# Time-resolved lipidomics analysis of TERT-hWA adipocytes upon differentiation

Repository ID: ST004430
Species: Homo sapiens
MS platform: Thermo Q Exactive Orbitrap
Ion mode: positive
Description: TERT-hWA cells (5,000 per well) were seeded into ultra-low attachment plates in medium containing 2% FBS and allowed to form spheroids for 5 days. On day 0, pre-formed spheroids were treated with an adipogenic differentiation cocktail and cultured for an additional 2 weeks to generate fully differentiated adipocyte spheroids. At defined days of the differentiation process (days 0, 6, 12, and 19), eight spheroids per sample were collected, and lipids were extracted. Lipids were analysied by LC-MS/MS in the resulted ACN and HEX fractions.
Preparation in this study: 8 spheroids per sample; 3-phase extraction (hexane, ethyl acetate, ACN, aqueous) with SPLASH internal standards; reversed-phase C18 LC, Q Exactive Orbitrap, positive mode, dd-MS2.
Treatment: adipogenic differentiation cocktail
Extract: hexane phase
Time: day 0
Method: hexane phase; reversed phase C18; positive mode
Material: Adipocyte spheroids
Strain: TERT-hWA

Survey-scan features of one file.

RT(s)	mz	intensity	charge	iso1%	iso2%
159	375.251	1.1e5	-	-	-
159	306.264	8.1e4	-	-	-
159	289.238	7.1e4	-	-	-
159	334.295	7.0e4	-	-	-
159	265.180	6.6e4	-	-	-
159	307.225	2.7e4	-	-	-
159	335.279	2.3e4	-	-	-
161	360.230	2.3e5	-	-	-
161	496.385	1.7e5	-	-	-
161	352.248	6.7e4	-	-	-
161	285.243	6.4e4	-	-	-
161	307.190	4.5e4	-	-	-
161	560.417	3.2e4	-	-	-
161	404.265	2.4e4	-	-	-
164	312.363	2.2e5	1	24	-
164	516.390	4.9e4	-	-	-
164	366.264	3.0e4	-	-	-
164	370.332	2.5e4	-	-	-
167	342.301	8.8e4	-	-	-
167	284.267	5.9e4	-	-	-
167	299.222	5.6e4	-	-	-
167	298.347	4.5e4	-	-	-
167	299.201	2.5e4	-	-	-
167	457.234	2.1e4	-	-	-
167	287.155	2.0e4	-	-	-
170	328.321	2.2e5	1	23	-
170	472.364	6.2e4	-	-	-
170	482.370	5.1e4	-	-	-
170	305.246	5.0e4	-	-	-
170	659.515	3.5e4	-	-	-
170	302.269	3.4e4	-	-	-
170	301.293	2.5e4	-	-	-
170	352.322	2.5e4	-	-	-
170	392.265	2.1e4	-	-	-
172	438.344	4.9e4	-	-	-
172	300.822	2.4e4	-	-	-
172	309.242	2.3e4	-	-	-
172	261.222	2.1e4	-	-	-
172	326.255	1.7e4	-	-	-
175	380.199	9.7e4	-	-	-
